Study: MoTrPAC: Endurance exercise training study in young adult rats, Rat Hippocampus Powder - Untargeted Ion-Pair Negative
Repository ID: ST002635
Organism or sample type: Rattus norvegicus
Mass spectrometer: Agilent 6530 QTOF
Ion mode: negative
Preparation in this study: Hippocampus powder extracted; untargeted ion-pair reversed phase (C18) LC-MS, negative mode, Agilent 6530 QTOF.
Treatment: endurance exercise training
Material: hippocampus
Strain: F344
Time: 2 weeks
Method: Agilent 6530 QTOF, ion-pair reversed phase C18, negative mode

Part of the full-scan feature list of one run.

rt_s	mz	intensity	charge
809	585.329	9.8e2	-
810	755.048	2.8e3	-
810	773.043	2.8e3	-
810	675.035	2.5e3	1
810	733.043	2.5e3	-
810	825.055	2.2e3	-
810	879.056	2.0e3	-
810	721.041	2.0e3	-
810	727.041	2.0e3	-
810	645.030	2.0e3	-
810	735.049	1.9e3	1
810	863.051	1.8e3	1
810	883.052	1.8e3	-
810	752.055	1.6e3	-
810	744.056	1.6e3	-
810	627.031	1.6e3	-
810	639.031	1.4e3	-
810	931.055	1.3e3	-
810	569.026	1.3e3	-
810	704.036	1.2e3	-
810	553.026	1.2e3	-
810	927.055	1.1e3	-
810	577.016	1.0e3	-
810	939.068	1.0e3	-
810	610.044	1.0e3	-
811	316.921	2.8e3	-
811	733.036	2.7e3	-
811	803.046	2.7e3	-
811	775.044	2.6e3	1
811	753.047	2.4e3	-
811	693.036	2.2e3	-
811	723.036	2.2e3	-
811	783.044	2.2e3	-
811	701.041	2.0e3	-
811	705.041	2.0e3	-
811	659.030	1.9e3	-
811	843.059	1.8e3	-
811	637.025	1.8e3	-
811	780.054	1.6e3	-
811	726.049	1.6e3	-
811	649.033	1.5e3	-
811	810.047	1.5e3	-
811	587.020	1.5e3	-
811	925.054	1.2e3	-
811	595.026	1.2e3	-
811	644.035	1.1e3	-
811	636.016	1.1e3	-
811	652.036	1.1e3	-
811	714.050	1.1e3	-
811	939.055	1.0e3	-
811	947.058	1.0e3	-
812	817.048	2.3e3	-
812	857.057	2.3e3	-
812	853.049	1.9e3	-
812	655.021	1.8e3	-
812	643.025	1.5e3	-
812	609.023	1.5e3	-
812	911.053	1.5e3	1
812	778.054	1.5e3	-
812	933.067	1.5e3	1
812	635.037	1.5e3	-
812	690.056	1.4e3	-
812	653.032	1.4e3	-
812	862.050	1.4e3	-
812	768.059	1.4e3	-
812	678.029	1.3e3	-
812	738.053	1.3e3	-
812	680.049	1.1e3	-
812	591.017	1.1e3	-
812	945.063	1.0e3	-
813	797.048	2.7e3	-
813	715.040	2.6e3	1
813	701.026	2.6e3	-
813	729.039	2.5e3	1
813	759.041	2.5e3	1
813	711.040	2.5e3	-
813	839.054	2.5e3	-
813	799.046	2.4e3	-
813	811.050	2.3e3	-
813	781.038	2.3e3	-
813	767.043	2.3e3	-
813	807.052	2.2e3	-
813	785.051	2.2e3	1
813	683.029	2.2e3	-
813	833.046	2.1e3	-
813	855.055	1.9e3	-
813	699.023	1.8e3	-
813	619.026	1.7e3	-
813	895.058	1.6e3	-
813	875.055	1.6e3	-
813	722.047	1.5e3	-
813	885.061	1.5e3	-
813	850.055	1.2e3	-
813	666.046	1.1e3	-
813	589.019	9.9e2	-
814	869.058	3.0e3	1
814	835.049	2.5e3	1
814	823.048	2.5e3	-
814	829.054	2.4e3	-
814	747.046	2.3e3	1
814	743.044	2.2e3	-
814	867.059	2.2e3	-
814	851.058	2.1e3	-
814	831.048	2.1e3	-
814	841.054	2.1e3	-
814	689.038	1.9e3	-
814	695.042	1.9e3	-
814	663.030	1.8e3	-
814	885.068	1.7e3	-
814	887.057	1.5e3	1
814	702.054	1.4e3	-
814	611.033	1.4e3	-
814	919.050	1.4e3	1
814	474.984	9.9e2	-
814	898.072	9.4e2	-
815	769.043	2.8e3	-
815	777.044	2.6e3	-
815	779.045	2.5e3	-
815	771.045	2.4e3	-
815	725.037	2.4e3	-
815	821.050	2.3e3	-
815	727.034	2.2e3	-
815	707.034	2.2e3	-
815	713.033	2.1e3	-
815	873.048	2.1e3	-
815	695.029	2.0e3	-
815	532.112	2.0e3	-
815	801.054	1.9e3	-
815	510.130	1.6e3	-
815	593.023	1.5e3	-
815	899.064	1.5e3	-
815	734.041	1.5e3	-
815	915.057	1.3e3	-
815	581.030	1.1e3	-
815	571.017	1.1e3	-
815	676.046	1.1e3	-
815	650.020	9.7e2	-
815	668.039	9.5e2	-
815	674.048	9.4e2	-
816	809.045	2.6e3	-
816	751.039	2.6e3	1
816	853.058	2.2e3	-
816	687.025	2.1e3	-
816	849.057	2.0e3	-
816	758.046	1.6e3	-
816	798.053	1.5e3	-
816	872.050	1.4e3	-
816	766.048	1.4e3	-
816	617.018	1.4e3	-
816	905.056	1.4e3	-
816	712.054	1.3e3	-
816	943.081	1.2e3	-
816	866.067	1.1e3	-
816	896.062	1.0e3	-
817	812.059	1.8e3	-
817	673.030	1.7e3	-
817	863.071	1.7e3	-
817	685.039	1.5e3	-
817	875.071	1.4e3	-
817	732.033	1.3e3	-
817	814.057	1.2e3	-
817	710.052	1.1e3	-
817	662.035	1.1e3	-
817	893.054	1.1e3	-
817	933.051	1.0e3	-
818	763.042	2.4e3	1
818	719.042	2.2e3	-
818	783.054	2.0e3	-
818	693.029	1.8e3	-
818	681.024	1.7e3	-
818	877.050	1.7e3	-
818	792.058	1.6e3	-
818	772.041	1.4e3	-
818	796.053	1.4e3	-
818	677.029	1.4e3	-
818	788.043	1.4e3	-
818	774.050	1.4e3	-
818	858.066	1.3e3	-
819	1081.719	4.3e3	-
819	445.200	3.4e3	-
819	755.041	2.7e3	1
819	711.031	2.0e3	-
819	653.021	1.4e3	-
819	706.046	1.4e3	-
819	758.057	1.3e3	-
819	878.068	1.2e3	-
819	941.063	1.2e3	-
819	714.041	1.1e3	-
819	927.062	9.9e2	-
819	890.080	9.7e2	-
820	741.040	2.7e3	-
820	829.054	2.4e3	-
820	843.049	2.2e3	-
820	739.040	2.2e3	-
820	359.184	2.1e3	-
820	865.060	1.9e3	-
820	881.067	1.8e3	-
820	804.059	1.5e3	-
820	800.046	1.4e3	-
820	907.060	1.4e3	1
820	641.012	1.3e3	-
820	916.054	1.1e3	-
820	954.047	9.9e2	-
820	924.076	9.7e2	-
820	927.077	9.4e2	-
821	362.159	3.7e3	-
821	277.181	3.2e3	-
821	719.029	2.6e3	-
821	833.057	2.4e3	-
821	703.033	1.9e3	-
821	827.060	1.9e3	-
821	695.037	1.7e3	1
821	792.045	1.6e3	-
821	720.045	1.5e3	-
821	812.048	1.4e3	-
821	913.057	1.4e3	-
821	770.048	1.4e3	-
821	818.051	1.3e3	-
821	828.044	1.0e3	-
822	1166.696	3.3e3	-
822	765.041	2.9e3	-
822	669.025	1.7e3	-
822	811.059	1.7e3	-
822	778.044	1.6e3	-
822	835.056	1.6e3	-
822	780.044	1.4e3	-
822	744.038	1.4e3	-
822	444.162	1.4e3	-
822	935.064	1.2e3	-
822	593.017	1.2e3	-
822	912.075	9.6e2	-
823	747.034	2.1e3	-
823	679.032	1.8e3	-
823	842.055	1.8e3	-
823	700.030	1.4e3	-
823	760.046	1.2e3	-
823	874.064	1.2e3	-
823	554.009	1.0e3	-
824	838.057	1.7e3	-
824	810.046	1.6e3	-
824	776.056	1.6e3	-
824	760.036	1.5e3	-
824	820.048	1.5e3	-
824	734.094	1.2e3	-
824	736.047	1.2e3	-
824	898.069	1.2e3	-
824	643.039	1.2e3	-
824	902.067	1.1e3	-
824	858.057	1.1e3	-
825	757.526	2.0e3	-
825	731.031	1.9e3	-
825	827.046	1.7e3	-
825	834.054	1.7e3	-
825	905.050	1.5e3	-
825	717.021	1.5e3	-
825	728.046	1.4e3	-
825	826.048	1.4e3	-
825	850.057	1.4e3	-
825	800.063	1.3e3	-
825	708.043	1.2e3	-
825	877.069	1.2e3	-
825	977.057	9.5e2	-
826	141.017	4.3e3	-
826	782.480	2.1e3	-
826	793.043	2.0e3	-
826	763.028	1.9e3	-
826	843.063	1.9e3	-
826	784.049	1.8e3	-
826	754.053	1.7e3	-
826	567.389	1.5e3	-
826	818.058	1.5e3	-
826	824.066	1.5e3	-
826	746.045	1.4e3	-
826	816.053	1.3e3	-
826	906.068	1.3e3	-
826	740.049	1.2e3	-
826	893.069	1.2e3	-
826	961.059	1.0e3	-
827	525.344	3.5e3	-
827	796.497	2.4e3	-
827	845.061	1.9e3	1
827	806.051	1.8e3	-
827	996.660	1.7e3	-
827	833.051	1.6e3	-
827	793.524	1.4e3	-
827	856.059	1.4e3	-
827	623.005	1.3e3	-
827	877.044	1.2e3	-
827	914.072	1.1e3	-
827	688.027	9.6e2	-
827	908.062	9.4e2	-
828	835.569	1.6e3	-
828	782.051	1.5e3	-
828	808.053	1.5e3	-
828	706.029	1.4e3	-
828	804.526	1.4e3	-
828	752.057	1.4e3	-
828	853.044	1.3e3	-
828	897.048	1.3e3	-
828	659.023	1.2e3	-
828	635.016	1.2e3	-
828	685.016	1.1e3	-
828	692.039	1.1e3	-
828	888.074	1.1e3	-
828	832.594	1.1e3	-
828	664.026	9.7e2	-
829	773.042	2.1e3	-
829	772.058	1.6e3	-
829	681.018	1.5e3	-
829	769.032	1.4e3	-
829	704.047	1.4e3	-
829	693.024	1.3e3	-
829	866.069	1.3e3	-
829	933.065	1.3e3	-
829	934.053	1.2e3	-
829	901.057	1.2e3	-
829	921.054	1.1e3	-
829	896.076	1.1e3	-
830	854.057	1.5e3	-
830	892.060	1.3e3	-
830	780.059	1.3e3	-
830	916.067	1.1e3	-
831	776.039	1.4e3	-
831	889.049	1.4e3	-
831	812.047	1.3e3	-
831	873.060	1.3e3	-
831	925.052	1.3e3	-
831	918.071	1.0e3	-
831	894.083	9.6e2	-
832	496.306	1.9e3	-
832	845.050	1.6e3	-
832	643.019	1.5e3	-
832	711.026	1.5e3	-
832	794.049	1.4e3	-
832	788.057	1.4e3	-
832	880.067	1.3e3	-
832	730.037	1.3e3	-
832	884.062	1.2e3	-
832	673.020	1.1e3	-
832	888.086	1.0e3	-
833	787.032	2.0e3	-
833	731.024	1.4e3	-
833	836.049	1.4e3	-
833	840.042	1.4e3	-
833	647.025	1.3e3	-
833	707.038	1.2e3	-
833	894.070	1.2e3	-
833	738.030	1.1e3	-
833	710.037	1.1e3	-
833	900.065	1.1e3	-
833	907.049	1.1e3	-
833	720.036	1.0e3	-
833	716.034	9.5e2	-
833	857.041	9.5e2	-
834	790.048	1.5e3	-
834	783.034	1.5e3	-
834	864.069	1.4e3	-
834	833.057	1.3e3	-
834	830.056	1.3e3	-
834	859.052	1.2e3	-
834	885.047	1.1e3	-
835	367.213	4.4e3	-
835	868.063	2.3e3	-
835	828.047	1.5e3	-
835	693.027	1.5e3	-
835	725.025	1.4e3	-
835	799.036	1.2e3	-
835	772.049	1.2e3	-
835	912.071	1.1e3	-
835	888.066	1.1e3	-
835	908.059	1.0e3	-
836	807.038	1.7e3	-
836	882.074	1.4e3	-
836	809.036	1.4e3	-
836	426.262	1.3e3	-
836	779.032	1.2e3	-
837	231.944	2.0e3	-
837	856.040	1.4e3	-
837	1155.045	1.3e3	-
837	810.050	1.2e3	-
837	773.056	1.1e3	-
837	876.074	1.1e3	-
837	546.267	1.0e3	-
837	1171.051	9.7e2	-
837	718.021	9.6e2	-
837	824.050	9.6e2	-
837	903.049	9.6e2	-
838	473.220	3.5e3	1
838	953.041	1.9e3	-
838	468.280	1.5e3	-
838	641.014	1.2e3	-
838	402.299	1.1e3	-
838	728.036	1.1e3	-
838	911.040	1.0e3	-
838	948.076	1.0e3	-
838	719.016	1.0e3	-
838	829.052	1.0e3	-
838	906.050	1.0e3	-
838	893.058	9.9e2	-
838	971.054	9.7e2	-
